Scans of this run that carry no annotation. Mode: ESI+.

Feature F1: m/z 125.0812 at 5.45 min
x=125.079 y=100
x=84.960 y=39
x=123.056 y=16

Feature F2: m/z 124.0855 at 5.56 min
x=124.088 y=100
x=83.063 y=8
x=117.955 y=6
x=113.962 y=4

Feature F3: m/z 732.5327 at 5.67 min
x=229.070 y=100
x=655.035 y=97
x=730.927 y=97
x=233.175 y=90
x=322.159 y=85
x=175.132 y=80
x=118.099 y=77
x=193.134 y=69
x=638.969 y=69
x=335.099 y=67
x=715.505 y=64
x=109.073 y=59
x=687.225 y=56
x=115.080 y=51
x=207.123 y=51
x=131.025 y=49
x=291.222 y=49
x=292.168 y=46
x=728.828 y=46
x=689.965 y=44
x=80.950 y=41
x=189.045 y=41
x=717.531 y=41

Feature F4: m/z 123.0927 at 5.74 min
x=123.091 y=100
x=113.963 y=91
x=110.951 y=30

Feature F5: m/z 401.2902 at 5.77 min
x=401.287 y=100
x=126.030 y=12
x=220.980 y=10
x=133.966 y=10
x=168.863 y=9
x=115.960 y=9
x=249.008 y=7
x=399.333 y=7
x=125.032 y=7
x=343.279 y=7
x=285.143 y=7
x=361.013 y=7
x=399.278 y=7
x=139.153 y=6
x=101.072 y=5

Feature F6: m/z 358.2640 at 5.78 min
x=358.264 y=100
x=171.122 y=65
x=341.241 y=65
x=177.166 y=63
x=327.376 y=59
x=205.097 y=57
x=338.356 y=53
x=84.080 y=51
x=125.040 y=49
x=339.223 y=47
x=105.031 y=41
x=341.155 y=41
x=192.950 y=35
x=121.102 y=31

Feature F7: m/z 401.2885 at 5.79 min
x=401.287 y=100
x=342.203 y=10
x=199.080 y=7
x=340.213 y=7
x=97.100 y=7
x=344.974 y=6
x=399.187 y=6
x=161.099 y=6
x=188.160 y=5
x=204.988 y=5
x=244.920 y=5
x=307.268 y=5
x=153.979 y=5
x=381.324 y=5
x=315.221 y=4

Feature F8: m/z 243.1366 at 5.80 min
x=243.136 y=100
x=128.027 y=9
x=203.946 y=8
x=175.963 y=7
x=228.070 y=7
x=214.018 y=6

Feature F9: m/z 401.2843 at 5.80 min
x=401.286 y=100
x=399.270 y=21
x=263.110 y=12
x=356.986 y=10
x=134.106 y=9
x=269.158 y=7
x=341.246 y=7
x=379.989 y=7
x=293.220 y=7
x=331.182 y=7
x=380.845 y=7
x=367.159 y=7
x=268.176 y=6
x=136.952 y=6
x=253.141 y=6
x=270.162 y=6
x=297.184 y=6
x=291.234 y=5
x=397.965 y=5

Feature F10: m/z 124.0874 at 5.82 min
x=124.088 y=100
x=114.965 y=6
x=99.948 y=6
x=113.966 y=4

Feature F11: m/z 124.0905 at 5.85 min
x=124.088 y=100
x=83.052 y=5
x=99.946 y=5
x=84.047 y=4

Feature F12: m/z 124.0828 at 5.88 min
x=109.942 y=100
x=84.084 y=93
x=115.965 y=78

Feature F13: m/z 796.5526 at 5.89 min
x=796.546 y=100
x=794.590 y=6
x=403.751 y=5
x=731.946 y=4
x=125.029 y=4
x=182.034 y=4
x=369.961 y=4
x=699.831 y=4
x=332.215 y=3
x=189.015 y=3
x=762.503 y=3
x=174.080 y=3
x=765.607 y=3
x=287.028 y=3
x=563.370 y=3
x=214.998 y=3
x=731.458 y=3
x=607.654 y=3
x=678.353 y=3
x=793.038 y=3
x=716.113 y=2
x=792.593 y=2
x=661.453 y=2

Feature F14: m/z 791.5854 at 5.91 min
x=791.582 y=100
x=168.035 y=69
x=539.993 y=62
x=344.979 y=48
x=251.190 y=39
x=520.778 y=39
x=118.094 y=38
x=157.117 y=38
x=618.179 y=38
x=371.997 y=35
x=115.075 y=34
x=343.169 y=34
x=711.931 y=34
x=468.120 y=32
x=728.954 y=32
x=456.975 y=31
x=541.393 y=31
x=349.255 y=30
x=680.009 y=30
x=233.127 y=27
x=285.163 y=27
x=773.583 y=27
x=746.986 y=25
x=767.090 y=25
x=789.328 y=25
x=117.093 y=24
x=770.048 y=24
x=407.292 y=23

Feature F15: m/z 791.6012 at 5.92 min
x=117.093 y=100
x=756.128 y=42
x=415.196 y=39
x=465.926 y=39
x=775.589 y=39
x=467.453 y=38
x=788.425 y=38
x=519.065 y=34
x=101.096 y=32
x=462.171 y=31
x=549.029 y=30
x=441.227 y=27
x=737.496 y=27
x=749.054 y=27
x=788.549 y=27
x=385.174 y=25
x=686.032 y=25
x=463.141 y=24
x=724.026 y=24
x=773.573 y=24
x=414.762 y=23
x=754.262 y=23
x=774.577 y=23

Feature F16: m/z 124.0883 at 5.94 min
x=124.087 y=100
x=117.959 y=3
x=84.044 y=3
x=109.945 y=2

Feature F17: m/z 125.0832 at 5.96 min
x=125.084 y=100
x=83.064 y=28
x=84.044 y=28
x=84.959 y=21

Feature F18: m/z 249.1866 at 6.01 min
x=249.186 y=100
x=224.955 y=14
x=193.122 y=14
x=208.110 y=10
x=222.148 y=9
x=137.061 y=7
x=124.086 y=7
x=219.976 y=7
x=227.032 y=7
x=186.112 y=6
x=189.884 y=6
x=167.093 y=5

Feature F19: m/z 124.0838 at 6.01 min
x=124.087 y=100
x=100.954 y=4

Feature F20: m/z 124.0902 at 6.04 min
x=124.087 y=100
x=112.004 y=4
x=99.949 y=3

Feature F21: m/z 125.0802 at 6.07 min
x=124.087 y=100
x=125.085 y=35
x=124.009 y=5

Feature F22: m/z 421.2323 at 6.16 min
x=421.235 y=100
x=321.143 y=26
x=375.194 y=12
x=317.009 y=10
x=322.141 y=10
x=363.967 y=9
x=248.979 y=8
x=192.980 y=8
x=277.115 y=7
x=356.818 y=5
x=323.077 y=5
x=164.930 y=5
x=239.199 y=4
x=416.981 y=4
x=419.298 y=4

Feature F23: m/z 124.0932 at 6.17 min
x=84.066 y=100
x=90.941 y=97

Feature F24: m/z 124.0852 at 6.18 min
x=124.087 y=100
x=79.054 y=8
x=96.045 y=5

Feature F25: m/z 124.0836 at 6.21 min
x=124.087 y=100
x=85.039 y=11
x=83.061 y=4
x=116.973 y=3

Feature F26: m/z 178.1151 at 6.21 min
x=119.049 y=100
x=135.033 y=35

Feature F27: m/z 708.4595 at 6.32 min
x=708.469 y=100
x=621.322 y=34
x=175.066 y=27
x=229.025 y=27
x=464.758 y=27
x=534.551 y=25
x=574.828 y=23
x=137.133 y=20
x=542.920 y=20
x=648.108 y=20
x=323.180 y=19
x=539.542 y=19
x=705.924 y=19
x=296.910 y=17
x=363.003 y=17
x=687.937 y=17
x=282.949 y=16
x=692.914 y=16
x=177.025 y=16
x=310.124 y=16
x=706.476 y=15
x=147.103 y=14
x=421.072 y=14
x=296.152 y=12
x=690.187 y=12
x=705.496 y=12

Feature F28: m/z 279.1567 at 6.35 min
x=149.023 y=100
x=95.084 y=13
x=113.039 y=11
x=242.067 y=11
x=142.024 y=11
x=200.024 y=11
x=173.047 y=10
x=167.041 y=10
x=173.960 y=10
x=80.055 y=9
x=150.027 y=9
x=99.044 y=9
x=219.925 y=9
x=203.175 y=8
x=172.125 y=8
x=83.086 y=7
x=143.072 y=7
x=242.044 y=7
x=176.967 y=6
x=277.177 y=6
x=239.094 y=6

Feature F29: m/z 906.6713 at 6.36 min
x=906.681 y=100
x=560.954 y=59
x=903.582 y=31
x=129.105 y=27
x=873.292 y=26
x=227.175 y=24
x=320.164 y=24
x=888.959 y=24
x=216.179 y=22
x=762.980 y=22
x=292.021 y=21
x=391.038 y=20
x=903.968 y=20
x=299.894 y=18
x=780.702 y=18
x=710.993 y=17
x=764.472 y=16
x=774.381 y=16

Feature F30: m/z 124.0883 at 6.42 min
x=124.087 y=100
x=115.938 y=5

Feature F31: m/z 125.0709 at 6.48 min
x=84.055 y=100
x=117.959 y=94

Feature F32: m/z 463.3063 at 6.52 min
x=463.305 y=100
x=103.053 y=12
x=288.075 y=9
x=274.103 y=9
x=267.195 y=7
x=325.232 y=6
x=444.191 y=6
x=420.920 y=6
x=83.087 y=6
x=285.163 y=6
x=300.840 y=6
x=284.172 y=6
x=299.061 y=6
x=429.298 y=6
x=457.308 y=5
x=182.965 y=5
x=461.220 y=5
x=436.298 y=4

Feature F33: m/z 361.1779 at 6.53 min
x=361.175 y=100
x=251.241 y=11
x=146.034 y=10
x=90.977 y=8
x=211.206 y=8
x=296.828 y=7
x=145.036 y=7
x=129.063 y=6
x=244.840 y=6
x=142.991 y=6
x=341.256 y=6
x=250.998 y=6
x=313.214 y=6
x=327.270 y=6
x=323.247 y=5
x=345.157 y=4
x=359.261 y=4

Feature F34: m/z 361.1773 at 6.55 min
x=361.178 y=100
x=341.256 y=19
x=359.268 y=18
x=207.094 y=15
x=297.177 y=12
x=95.085 y=8
x=249.248 y=8
x=133.032 y=7
x=268.294 y=6
x=205.098 y=6
x=263.003 y=6
x=326.810 y=6
x=284.210 y=5
x=323.236 y=5
x=147.080 y=5
x=327.145 y=5

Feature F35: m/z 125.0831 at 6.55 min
x=84.058 y=100
x=83.061 y=95
x=84.080 y=90
x=107.064 y=90

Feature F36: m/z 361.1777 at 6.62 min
x=361.179 y=100
x=133.034 y=13
x=97.102 y=11
x=95.087 y=8
x=247.238 y=8
x=79.051 y=7
x=272.064 y=6
x=133.085 y=6
x=329.287 y=6
x=359.265 y=6
x=165.054 y=6
x=229.121 y=6
x=80.949 y=5
x=323.922 y=4
x=128.955 y=4
x=335.284 y=4

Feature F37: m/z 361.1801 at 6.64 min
x=361.178 y=100
x=133.031 y=14
x=323.238 y=10
x=121.084 y=9
x=279.991 y=8
x=287.139 y=7
x=345.266 y=6
x=342.065 y=6
x=327.281 y=6
x=353.082 y=5
x=199.078 y=5

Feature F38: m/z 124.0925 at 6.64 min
x=97.032 y=100
x=107.047 y=97
x=84.043 y=69

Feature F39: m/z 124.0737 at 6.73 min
x=83.067 y=100
x=122.086 y=67

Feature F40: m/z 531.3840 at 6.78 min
x=531.392 y=100
x=528.324 y=7
x=529.436 y=5
x=297.829 y=5
x=384.171 y=4
x=108.043 y=4
x=417.262 y=3
x=479.247 y=3
x=484.325 y=3
x=494.970 y=3
x=497.363 y=3
x=528.446 y=3
x=245.997 y=3
x=319.990 y=3
x=529.383 y=3
x=529.472 y=3
x=209.018 y=3

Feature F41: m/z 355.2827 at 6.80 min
x=355.279 y=100
x=77.008 y=24
x=75.029 y=14
x=331.303 y=10
x=101.044 y=10
x=278.139 y=10
x=231.137 y=8
x=113.075 y=7
x=295.283 y=7
x=331.697 y=7
x=351.073 y=6
x=131.089 y=6
x=309.190 y=6
x=349.319 y=6
x=251.269 y=5
x=313.299 y=5
x=272.878 y=4

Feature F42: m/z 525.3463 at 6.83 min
x=525.352 y=100
x=117.093 y=17
x=280.246 y=14
x=186.129 y=13
x=509.391 y=11
x=177.114 y=11
x=302.210 y=10
x=149.096 y=10
x=129.052 y=9
x=174.999 y=9
x=176.141 y=9
x=239.144 y=9
x=522.596 y=9
x=510.388 y=8
x=523.534 y=8
x=100.946 y=8
x=228.182 y=7
x=522.360 y=7
x=242.278 y=7
x=115.074 y=6
x=486.294 y=6
x=182.927 y=6
x=371.179 y=6
x=81.030 y=5
x=89.060 y=5

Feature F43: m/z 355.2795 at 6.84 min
x=331.302 y=100
x=313.302 y=29
x=349.313 y=24
x=96.018 y=15
x=99.062 y=15
x=113.066 y=11
x=113.080 y=11
x=95.019 y=11
x=129.076 y=11
x=332.316 y=10
x=157.143 y=10
x=97.105 y=9
x=142.949 y=9
x=309.255 y=9
x=135.084 y=8
x=295.198 y=8
x=128.070 y=8
x=295.285 y=8
x=180.898 y=7
x=159.121 y=7
x=237.035 y=7
x=189.163 y=6
x=311.273 y=5

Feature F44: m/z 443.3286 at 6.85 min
x=326.995 y=100
x=440.229 y=100
x=324.253 y=82
x=422.955 y=77

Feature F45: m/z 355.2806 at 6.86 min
x=355.283 y=100
x=331.303 y=22
x=332.308 y=10
x=349.311 y=8
x=314.301 y=7
x=131.095 y=7
x=78.010 y=6
x=99.064 y=6
x=177.165 y=6
x=79.021 y=5
x=137.137 y=5
x=117.070 y=4
x=169.197 y=4
x=96.091 y=4
x=293.239 y=4
x=87.032 y=4
x=353.231 y=4
x=209.954 y=3
x=350.321 y=3
x=295.221 y=3
x=333.291 y=3
x=338.277 y=3

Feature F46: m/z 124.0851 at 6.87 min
x=124.088 y=100
x=113.972 y=2
x=84.048 y=2

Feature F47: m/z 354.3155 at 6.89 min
x=331.306 y=100
x=332.309 y=22
x=166.839 y=19
x=313.295 y=16
x=75.027 y=9
x=350.320 y=8
x=302.079 y=7
x=133.070 y=7
x=99.118 y=7
x=113.081 y=7
x=131.093 y=6
x=319.156 y=6
x=333.294 y=6
x=349.318 y=5
x=193.924 y=5
x=77.005 y=5
x=117.078 y=5
x=147.083 y=5
x=175.138 y=5
x=293.265 y=5
x=235.246 y=4
x=103.038 y=4
x=314.295 y=4
x=76.026 y=4

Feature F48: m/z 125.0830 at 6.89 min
x=125.083 y=100
x=84.047 y=10

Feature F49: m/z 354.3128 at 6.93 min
x=331.300 y=100
x=332.308 y=38
x=313.297 y=34
x=350.327 y=18
x=335.254 y=17
x=146.032 y=16
x=201.141 y=16
x=131.089 y=14
x=245.223 y=13
x=175.113 y=12
x=314.296 y=12
x=113.080 y=11
x=215.143 y=11
x=231.142 y=10
x=311.284 y=9

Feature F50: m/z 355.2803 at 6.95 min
x=355.283 y=100
x=331.308 y=36
x=313.299 y=15
x=77.006 y=10
x=336.313 y=9
x=332.307 y=9
x=85.048 y=9
x=277.284 y=7
x=191.151 y=6
x=78.013 y=6
x=334.306 y=6
x=96.015 y=6
x=99.060 y=6
x=350.315 y=5
x=217.194 y=5
x=272.248 y=5
x=147.081 y=5
x=246.058 y=5
x=303.269 y=5
x=186.133 y=5
x=117.076 y=4
x=135.083 y=4
x=353.232 y=4
x=349.343 y=4
x=143.090 y=3
x=353.281 y=3

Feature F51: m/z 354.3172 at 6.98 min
x=331.304 y=100
x=354.322 y=73
x=313.297 y=62
x=147.080 y=40
x=131.087 y=35
x=117.086 y=24
x=296.108 y=24
x=332.305 y=23
x=75.029 y=22
x=85.046 y=22
x=85.102 y=21
x=178.113 y=20
x=231.137 y=20
x=235.130 y=20
x=163.116 y=19
x=107.052 y=18
x=140.954 y=16
x=237.108 y=15
x=261.203 y=14
x=77.003 y=14
x=111.063 y=13
x=312.994 y=12
x=315.282 y=12
x=149.099 y=10

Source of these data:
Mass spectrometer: maXis
Study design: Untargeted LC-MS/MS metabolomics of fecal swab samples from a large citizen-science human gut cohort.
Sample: run type: blank
Project: AmericanGut3K dataset
